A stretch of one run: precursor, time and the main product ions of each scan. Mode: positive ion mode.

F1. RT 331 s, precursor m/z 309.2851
- 95.084 (7),
- 120.099 (7),
- 133.033 (11),
- 149.094 (8),
- 153.092 (9),
- 162.101 (7),
- 179.066 (100),
- 195.097 (8),
- 207.100 (42),
- 208.103 (13),
- 209.027 (7),
- 219.140 (7),
- 221.121 (7),
- 251.200 (7),
- 291.234 (7),
- 307.188 (11),
- 307.224 (18),
- 307.726 (9)

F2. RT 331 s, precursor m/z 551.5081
- 221.112 (4),
- 263.131 (63),
- 264.137 (10),
- 265.141 (7),
- 279.192 (15),
- 281.142 (38),
- 282.143 (16),
- 283.142 (8),
- 292.195 (5),
- 295.157 (79),
- 296.160 (22),
- 299.154 (8),
- 301.166 (5),
- 313.168 (100),
- 314.173 (13),
- 331.179 (16),
- 332.182 (6),
- 537.363 (5)

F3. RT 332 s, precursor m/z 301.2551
- 109.007 (49),
- 127.038 (47),
- 133.033 (60),
- 134.977 (54),
- 140.047 (47),
- 152.057 (67),
- 198.780 (54),
- 208.102 (72),
- 233.236 (51),
- 234.072 (58),
- 241.120 (71),
- 259.065 (54),
- 263.134 (100),
- 263.165 (51),
- 271.066 (85),
- 281.145 (76),
- 285.077 (53),
- 288.889 (53)

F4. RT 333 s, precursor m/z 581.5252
- 263.131 (39),
- 279.102 (16),
- 279.193 (100),
- 281.141 (40),
- 295.156 (69),
- 296.160 (31),
- 299.157 (30),
- 301.175 (81),
- 313.168 (93),
- 323.128 (17),
- 325.197 (61),
- 326.204 (37),
- 331.178 (24),
- 439.230 (20),
- 467.266 (21),
- 561.383 (16),
- 563.360 (46),
- 579.357 (61)

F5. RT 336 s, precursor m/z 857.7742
- 236.960 (6),
- 295.156 (8),
- 301.173 (100),
- 302.175 (7),
- 309.197 (6),
- 314.171 (6),
- 335.150 (6),
- 487.159 (6),
- 489.246 (11),
- 573.344 (16),
- 574.348 (16),
- 579.360 (8),
- 580.364 (6),
- 581.362 (12),
- 601.348 (6),
- 602.375 (8),
- 603.344 (7),
- 611.379 (7)

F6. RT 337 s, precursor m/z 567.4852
- 167.040 (10),
- 207.091 (16),
- 220.210 (12),
- 239.150 (11),
- 279.105 (13),
- 279.191 (100),
- 279.228 (15),
- 280.192 (34),
- 281.143 (13),
- 301.172 (12),
- 309.204 (43),
- 310.209 (11),
- 311.123 (14),
- 312.129 (10),
- 313.173 (12),
- 329.136 (12),
- 437.770 (10),
- 535.314 (23)

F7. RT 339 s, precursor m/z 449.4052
- 91.059 (31),
- 112.088 (35),
- 156.081 (41),
- 196.023 (31),
- 196.104 (35),
- 242.925 (38),
- 243.129 (32),
- 261.026 (36),
- 277.088 (36),
- 295.160 (34),
- 301.170 (32),
- 307.160 (44),
- 313.223 (42),
- 369.150 (47),
- 373.173 (100),
- 374.175 (64),
- 430.957 (33),
- 435.325 (32)

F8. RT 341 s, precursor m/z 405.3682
- 135.081 (58),
- 165.091 (69),
- 215.053 (55),
- 221.079 (59),
- 236.083 (68),
- 275.157 (56),
- 286.136 (55),
- 288.176 (60),
- 291.187 (56),
- 292.199 (55),
- 295.153 (100),
- 306.297 (55),
- 313.155 (83),
- 317.134 (59),
- 326.202 (88),
- 331.120 (57),
- 331.189 (69),
- 343.181 (56)

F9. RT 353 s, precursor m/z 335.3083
- 166.093 (4),
- 175.108 (12),
- 195.097 (11),
- 207.097 (5),
- 219.136 (8),
- 246.121 (8),
- 247.131 (100),
- 248.133 (14),
- 259.203 (4),
- 277.216 (6),
- 294.240 (8),
- 295.154 (5),
- 313.168 (4),
- 317.210 (14),
- 318.215 (12),
- 319.214 (4),
- 333.169 (4),
- 333.207 (5)

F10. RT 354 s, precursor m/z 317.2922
- 107.010 (40),
- 119.085 (44),
- 125.093 (41),
- 126.045 (53),
- 161.142 (73),
- 179.068 (38),
- 187.044 (38),
- 205.079 (61),
- 206.035 (50),
- 208.145 (38),
- 219.099 (47),
- 223.096 (45),
- 263.142 (39),
- 295.159 (50),
- 295.238 (43),
- 296.169 (44),
- 313.164 (46),
- 315.223 (100)

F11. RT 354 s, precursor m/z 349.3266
- 96.995 (61),
- 140.997 (56),
- 149.059 (62),
- 161.135 (100),
- 165.130 (83),
- 171.125 (81),
- 180.990 (58),
- 195.072 (51),
- 197.081 (61),
- 209.108 (52),
- 212.140 (60),
- 214.127 (69),
- 249.110 (64),
- 284.067 (58),
- 292.690 (55),
- 307.894 (68),
- 325.171 (69),
- 347.213 (58)

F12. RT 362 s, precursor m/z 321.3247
- 71.891 (13),
- 164.081 (15),
- 171.084 (12),
- 179.143 (12),
- 196.071 (12),
- 207.101 (17),
- 219.100 (66),
- 220.103 (18),
- 231.099 (14),
- 243.086 (14),
- 243.126 (16),
- 248.100 (17),
- 289.177 (20),
- 303.228 (19),
- 306.705 (16),
- 317.174 (23),
- 319.054 (12),
- 319.188 (100)

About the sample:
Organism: Cyanobacteria
Acquired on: maXis
Preparation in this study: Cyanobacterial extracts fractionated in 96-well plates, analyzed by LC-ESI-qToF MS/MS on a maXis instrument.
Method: LC-ESI-qToF MS/MS, maXis
Data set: Cyanobacteria
